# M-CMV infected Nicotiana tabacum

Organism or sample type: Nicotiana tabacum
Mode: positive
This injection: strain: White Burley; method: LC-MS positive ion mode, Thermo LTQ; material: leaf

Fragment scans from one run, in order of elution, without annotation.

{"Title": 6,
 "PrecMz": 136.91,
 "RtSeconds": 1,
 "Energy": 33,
 "ms2": [[118.84, 100], [136.96, 3]]}

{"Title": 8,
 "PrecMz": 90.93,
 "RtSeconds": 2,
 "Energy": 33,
 "ms2": [[72.91, 8], [73.90, 4], [90.92, 100]]}

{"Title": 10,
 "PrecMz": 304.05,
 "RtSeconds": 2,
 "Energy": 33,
 "ms2": [[199.19, 23], [286.19, 14], [286.80, 100]]}

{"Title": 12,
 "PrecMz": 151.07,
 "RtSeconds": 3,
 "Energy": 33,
 "ms2": [[88.97, 5], [107.08, 5], [108.97, 4], [122.06, 13], [122.91, 96], [123.97, 16], [131.05, 4], [131.93, 32], [132.98, 100], [133.97, 3], [151.01, 40]]}

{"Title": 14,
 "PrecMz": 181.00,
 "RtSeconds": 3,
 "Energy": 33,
 "ms2": [[131.89, 3], [133.01, 56], [133.96, 100], [134.93, 23], [149.07, 4], [162.06, 11], [162.99, 55], [164.04, 6]]}

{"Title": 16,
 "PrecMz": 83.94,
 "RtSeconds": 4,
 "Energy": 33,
 "ms2": [[82.95, 5], [83.86, 100]]}

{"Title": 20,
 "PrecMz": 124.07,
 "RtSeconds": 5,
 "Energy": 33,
 "ms2": [[67.81, 9], [106.05, 5], [106.92, 100], [123.97, 52]]}

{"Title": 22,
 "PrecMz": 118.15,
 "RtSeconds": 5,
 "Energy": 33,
 "ms2": [[71.82, 5], [74.67, 4], [84.93, 1], [89.98, 1], [90.95, 1], [99.13, 2], [99.98, 5], [101.03, 4], [117.90, 100]]}

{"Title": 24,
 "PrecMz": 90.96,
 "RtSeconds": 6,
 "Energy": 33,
 "ms2": [[61.99, 4], [71.90, 2], [72.87, 10], [73.93, 4], [90.99, 100]]}

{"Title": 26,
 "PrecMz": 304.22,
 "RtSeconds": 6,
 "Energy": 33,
 "ms2": [[199.04, 19], [286.29, 17], [287.04, 100]]}

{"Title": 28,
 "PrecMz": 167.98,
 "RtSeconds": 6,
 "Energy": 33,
 "ms2": [[120.95, 22], [122.13, 14], [123.08, 6], [134.83, 8], [138.88, 8], [140.01, 14], [148.85, 26], [149.91, 100], [150.97, 49], [167.86, 5]]}

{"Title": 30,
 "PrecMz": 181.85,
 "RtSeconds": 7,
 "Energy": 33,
 "ms2": [[133.08, 47], [134.01, 100], [135.02, 44], [136.07, 4], [148.98, 3], [161.94, 4], [163.18, 9], [163.98, 20], [165.03, 4]]}

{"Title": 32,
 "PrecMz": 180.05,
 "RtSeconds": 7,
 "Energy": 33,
 "ms2": [[131.96, 4], [132.92, 50], [134.02, 59], [135.00, 20], [146.85, 6], [150.83, 7], [151.98, 4], [160.89, 14], [161.93, 17], [162.95, 100], [180.04, 3]]}

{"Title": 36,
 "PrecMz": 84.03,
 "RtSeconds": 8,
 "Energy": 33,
 "ms2": [[83.88, 100]]}

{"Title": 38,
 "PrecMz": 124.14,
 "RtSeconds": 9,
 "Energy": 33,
 "ms2": [[67.92, 9], [105.96, 4], [106.83, 100], [124.01, 58]]}

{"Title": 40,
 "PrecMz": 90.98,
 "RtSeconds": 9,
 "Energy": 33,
 "ms2": [[72.81, 11], [73.94, 2], [90.86, 100]]}

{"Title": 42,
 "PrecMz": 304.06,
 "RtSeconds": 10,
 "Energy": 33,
 "ms2": [[199.11, 21], [286.26, 14], [286.94, 100]]}

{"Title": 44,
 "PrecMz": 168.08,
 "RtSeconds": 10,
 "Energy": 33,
 "ms2": [[84.95, 3], [120.94, 15], [122.04, 9], [122.96, 4], [134.89, 8], [138.89, 7], [140.05, 12], [148.96, 23], [149.92, 100], [151.02, 44], [167.87, 3]]}

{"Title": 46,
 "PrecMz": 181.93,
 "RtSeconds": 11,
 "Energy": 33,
 "ms2": [[132.93, 44], [134.02, 100], [134.95, 41], [135.96, 6], [148.91, 3], [161.98, 4], [163.07, 11], [163.84, 34], [164.94, 6]]}

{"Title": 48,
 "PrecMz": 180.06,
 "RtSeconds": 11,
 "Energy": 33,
 "ms2": [[123.03, 4], [132.04, 7], [132.91, 58], [133.99, 68], [134.92, 19], [147.05, 8], [150.97, 9], [152.12, 5], [160.94, 15], [162.15, 30], [163.04, 100], [180.16, 5]]}

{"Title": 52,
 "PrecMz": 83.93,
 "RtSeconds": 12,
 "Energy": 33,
 "ms2": [[83.03, 6], [83.76, 100]]}

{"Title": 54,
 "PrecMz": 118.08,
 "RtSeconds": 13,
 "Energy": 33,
 "ms2": [[71.95, 5], [74.02, 1], [74.93, 2], [84.96, 2], [88.97, 1], [89.88, 1], [98.87, 2], [99.87, 5], [100.90, 4], [118.02, 100]]}

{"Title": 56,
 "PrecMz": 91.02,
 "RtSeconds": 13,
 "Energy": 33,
 "ms2": [[62.04, 2], [72.92, 11], [90.94, 100]]}

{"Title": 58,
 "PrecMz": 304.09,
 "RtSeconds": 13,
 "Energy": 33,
 "ms2": [[198.92, 18], [285.79, 5], [286.83, 100]]}

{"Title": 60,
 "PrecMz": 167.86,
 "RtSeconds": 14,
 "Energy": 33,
 "ms2": [[83.94, 5], [84.96, 4], [108.93, 3], [120.92, 28], [122.07, 10], [123.06, 7], [125.08, 4], [132.02, 4], [134.97, 12], [138.89, 13], [139.96, 19], [148.93, 42], [149.93, 100], [150.97, 65], [167.99, 5]]}

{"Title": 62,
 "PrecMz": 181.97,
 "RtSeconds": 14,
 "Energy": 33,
 "ms2": [[132.96, 47], [134.03, 100], [134.96, 45], [135.99, 7], [148.86, 3], [161.97, 4], [163.16, 10], [163.86, 34], [165.06, 7]]}

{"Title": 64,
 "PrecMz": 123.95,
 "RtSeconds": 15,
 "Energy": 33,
 "ms2": [[67.80, 8], [106.90, 100], [123.93, 56]]}

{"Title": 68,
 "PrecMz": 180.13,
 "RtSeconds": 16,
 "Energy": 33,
 "ms2": [[123.02, 5], [132.92, 71], [134.07, 92], [135.04, 23], [146.91, 4], [150.97, 7], [161.14, 9], [162.01, 22], [163.01, 100], [180.05, 4]]}

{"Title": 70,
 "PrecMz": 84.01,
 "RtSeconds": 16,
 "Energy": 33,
 "ms2": [[83.89, 100]]}

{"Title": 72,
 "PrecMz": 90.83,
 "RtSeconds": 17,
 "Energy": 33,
 "ms2": [[61.89, 6], [71.93, 3], [72.90, 8], [90.88, 100]]}

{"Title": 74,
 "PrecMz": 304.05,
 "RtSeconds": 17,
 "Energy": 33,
 "ms2": [[199.10, 25], [286.36, 29], [286.97, 100]]}

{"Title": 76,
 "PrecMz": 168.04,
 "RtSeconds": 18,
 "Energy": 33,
 "ms2": [[84.98, 3], [121.00, 18], [122.03, 9], [123.14, 5], [131.95, 4], [134.77, 5], [139.00, 7], [140.04, 13], [149.05, 30], [149.92, 100], [151.01, 59], [168.06, 5]]}

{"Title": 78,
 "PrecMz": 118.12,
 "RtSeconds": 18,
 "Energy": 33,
 "ms2": [[71.96, 4], [73.06, 1], [74.82, 1], [84.95, 1], [89.95, 1], [98.92, 1], [99.96, 5], [100.99, 4], [117.94, 100]]}

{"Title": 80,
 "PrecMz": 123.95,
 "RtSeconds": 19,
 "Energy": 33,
 "ms2": [[67.83, 10], [94.96, 3], [105.89, 4], [106.87, 100], [123.94, 53]]}

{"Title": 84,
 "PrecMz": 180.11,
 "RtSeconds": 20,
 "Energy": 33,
 "ms2": [[122.93, 4], [131.95, 6], [132.91, 62], [133.98, 74], [135.00, 23], [146.89, 4], [150.97, 7], [160.92, 13], [161.93, 19], [162.94, 100], [180.12, 3]]}

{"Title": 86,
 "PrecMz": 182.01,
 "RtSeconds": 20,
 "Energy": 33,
 "ms2": [[132.96, 51], [134.03, 100], [135.04, 44], [135.96, 5], [163.23, 10], [163.98, 31], [165.00, 6]]}

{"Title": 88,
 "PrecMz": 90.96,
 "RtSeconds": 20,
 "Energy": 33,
 "ms2": [[61.80, 4], [62.92, 2], [72.83, 11], [91.00, 100]]}

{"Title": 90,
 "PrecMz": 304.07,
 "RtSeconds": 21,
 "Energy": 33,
 "ms2": [[199.01, 21], [286.23, 22], [286.92, 100]]}

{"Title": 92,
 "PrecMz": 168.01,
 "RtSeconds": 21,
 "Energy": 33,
 "ms2": [[83.73, 5], [84.92, 4], [107.10, 3], [120.85, 26], [121.95, 13], [122.99, 8], [125.00, 3], [135.01, 5], [139.11, 12], [140.02, 14], [149.07, 38], [149.87, 100], [150.99, 66], [168.11, 5]]}

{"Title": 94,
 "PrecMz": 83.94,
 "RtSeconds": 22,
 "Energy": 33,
 "ms2": [[83.22, 11], [83.85, 100]]}

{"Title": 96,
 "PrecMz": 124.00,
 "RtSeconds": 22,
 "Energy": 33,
 "ms2": [[67.86, 8], [106.89, 100], [123.95, 53]]}

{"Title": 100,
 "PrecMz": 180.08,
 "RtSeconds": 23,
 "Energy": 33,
 "ms2": [[122.97, 4], [132.26, 6], [133.11, 52], [133.99, 51], [135.04, 17], [146.90, 4], [150.97, 6], [152.09, 4], [161.12, 14], [162.13, 17], [163.08, 100]]}

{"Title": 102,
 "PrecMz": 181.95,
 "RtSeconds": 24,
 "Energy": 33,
 "ms2": [[132.86, 49], [133.99, 100], [134.97, 44], [135.92, 5], [162.05, 3], [163.20, 10], [163.90, 39], [165.03, 6]]}

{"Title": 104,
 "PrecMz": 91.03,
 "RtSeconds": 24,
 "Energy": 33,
 "ms2": [[61.90, 3], [72.92, 14], [73.94, 6], [90.98, 100]]}

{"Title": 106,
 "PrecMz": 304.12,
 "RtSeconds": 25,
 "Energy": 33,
 "ms2": [[199.18, 16], [286.83, 100]]}

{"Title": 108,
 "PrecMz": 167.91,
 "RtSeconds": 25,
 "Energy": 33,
 "ms2": [[83.90, 5], [106.98, 4], [120.95, 33], [121.92, 8], [122.91, 8], [130.97, 3], [131.92, 3], [134.92, 6], [139.08, 14], [139.97, 16], [149.12, 53], [149.90, 100], [151.09, 60], [167.95, 4]]}

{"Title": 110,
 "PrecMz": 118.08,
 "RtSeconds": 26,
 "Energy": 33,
 "ms2": [[71.88, 4], [73.82, 1], [74.78, 2], [84.92, 1], [88.99, 1], [89.94, 1], [98.84, 2], [99.81, 5], [101.00, 3], [117.91, 100]]}

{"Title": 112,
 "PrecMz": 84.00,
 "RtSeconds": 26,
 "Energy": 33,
 "ms2": [[83.17, 7], [83.96, 100]]}

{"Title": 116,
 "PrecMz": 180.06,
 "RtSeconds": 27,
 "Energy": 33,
 "ms2": [[123.01, 4], [131.99, 5], [132.91, 51], [133.93, 56], [135.02, 15], [146.85, 6], [151.08, 7], [161.09, 14], [162.10, 23], [163.14, 100], [179.97, 3]]}

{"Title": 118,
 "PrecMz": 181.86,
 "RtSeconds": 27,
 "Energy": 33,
 "ms2": [[132.90, 49], [133.92, 100], [134.96, 40], [135.90, 6], [162.00, 3], [163.25, 10], [163.98, 21], [165.02, 4]]}

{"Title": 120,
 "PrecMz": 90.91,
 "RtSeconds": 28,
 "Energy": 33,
 "ms2": [[61.92, 5], [72.83, 12], [73.97, 2], [90.84, 100]]}

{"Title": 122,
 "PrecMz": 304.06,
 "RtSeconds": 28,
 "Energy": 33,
 "ms2": [[199.18, 25], [286.20, 23], [286.82, 100]]}

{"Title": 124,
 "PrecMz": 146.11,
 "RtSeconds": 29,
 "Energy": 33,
 "ms2": [[71.86, 47], [74.86, 24], [112.02, 13], [126.97, 6], [129.12, 100], [146.04, 7]]}

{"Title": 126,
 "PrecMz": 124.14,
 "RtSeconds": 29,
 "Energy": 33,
 "ms2": [[67.79, 8], [106.02, 3], [106.89, 100], [123.89, 47]]}

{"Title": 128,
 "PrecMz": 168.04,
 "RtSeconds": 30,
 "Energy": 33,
 "ms2": [[120.88, 18], [121.97, 10], [123.09, 5], [131.85, 3], [134.98, 4], [138.90, 9], [140.11, 13], [148.98, 23], [149.87, 100], [151.03, 64], [168.06, 6]]}

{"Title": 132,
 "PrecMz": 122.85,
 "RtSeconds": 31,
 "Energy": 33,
 "ms2": [[104.88, 100], [122.97, 20]]}

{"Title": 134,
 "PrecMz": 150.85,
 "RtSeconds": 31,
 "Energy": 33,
 "ms2": [[132.80, 100], [150.70, 10]]}

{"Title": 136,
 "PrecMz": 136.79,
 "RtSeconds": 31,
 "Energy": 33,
 "ms2": [[81.02, 7], [90.92, 4], [92.96, 37], [95.02, 9], [100.85, 4], [107.93, 11], [108.96, 23], [117.16, 8], [117.91, 50], [118.83, 82], [136.99, 100]]}

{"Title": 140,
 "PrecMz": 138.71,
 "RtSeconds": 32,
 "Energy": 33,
 "ms2": [[68.89, 11], [82.89, 10], [92.88, 30], [94.11, 3], [95.03, 11], [96.12, 3], [98.86, 5], [108.76, 12], [110.01, 13], [110.85, 20], [119.89, 43], [120.88, 100], [126.87, 8], [128.07, 3], [129.38, 56], [139.05, 63]]}

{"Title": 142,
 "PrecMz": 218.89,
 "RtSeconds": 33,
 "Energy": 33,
 "ms2": [[200.93, 100], [218.81, 51]]}

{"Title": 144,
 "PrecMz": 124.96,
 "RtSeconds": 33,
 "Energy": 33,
 "ms2": [[67.77, 5], [68.75, 5], [81.22, 4], [81.93, 7], [84.86, 14], [93.02, 2], [94.07, 2], [96.11, 3], [97.03, 8], [105.99, 7], [106.87, 73], [125.03, 100]]}

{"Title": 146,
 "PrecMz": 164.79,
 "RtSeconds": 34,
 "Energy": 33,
 "ms2": [[106.01, 4], [107.01, 9], [117.91, 4], [121.04, 4], [123.09, 4], [130.84, 11], [131.88, 19], [133.05, 37], [133.93, 5], [137.03, 3], [146.38, 43], [147.05, 100], [164.94, 21]]}

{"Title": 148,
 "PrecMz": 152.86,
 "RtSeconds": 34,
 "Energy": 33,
 "ms2": [[124.00, 6], [133.88, 100], [134.95, 40], [152.87, 5]]}

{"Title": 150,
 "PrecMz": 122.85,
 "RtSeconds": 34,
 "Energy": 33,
 "ms2": [[104.17, 9], [104.90, 100], [122.86, 12]]}

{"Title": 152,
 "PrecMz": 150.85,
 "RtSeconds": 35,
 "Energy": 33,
 "ms2": [[132.83, 100], [150.93, 7]]}

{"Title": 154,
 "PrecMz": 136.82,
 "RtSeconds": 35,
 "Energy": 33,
 "ms2": [[80.99, 4], [90.95, 5], [92.98, 17], [94.95, 4], [103.81, 4], [107.81, 8], [108.86, 13], [117.84, 73], [118.98, 100], [136.95, 68]]}

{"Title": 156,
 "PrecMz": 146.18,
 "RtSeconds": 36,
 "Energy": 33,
 "ms2": [[57.96, 3], [71.90, 45], [74.89, 23], [111.98, 14], [114.97, 7], [129.03, 100], [146.06, 4]]}

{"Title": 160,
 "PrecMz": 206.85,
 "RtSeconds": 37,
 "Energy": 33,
 "ms2": [[122.84, 100]]}

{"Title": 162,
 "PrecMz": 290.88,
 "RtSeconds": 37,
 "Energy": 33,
 "ms2": [[206.88, 100]]}

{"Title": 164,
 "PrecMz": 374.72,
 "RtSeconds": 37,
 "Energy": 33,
 "ms2": [[290.76, 100]]}

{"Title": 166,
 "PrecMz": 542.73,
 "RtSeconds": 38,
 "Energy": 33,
 "ms2": [[290.86, 18], [374.76, 5], [458.60, 100]]}

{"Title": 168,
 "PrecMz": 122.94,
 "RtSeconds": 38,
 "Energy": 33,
 "ms2": [[122.88, 100]]}

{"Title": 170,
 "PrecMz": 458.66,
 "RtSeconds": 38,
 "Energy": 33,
 "ms2": [[206.88, 15], [290.93, 100], [374.61, 22]]}

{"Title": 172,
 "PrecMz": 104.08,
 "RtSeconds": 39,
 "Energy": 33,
 "ms2": [[103.92, 100]]}
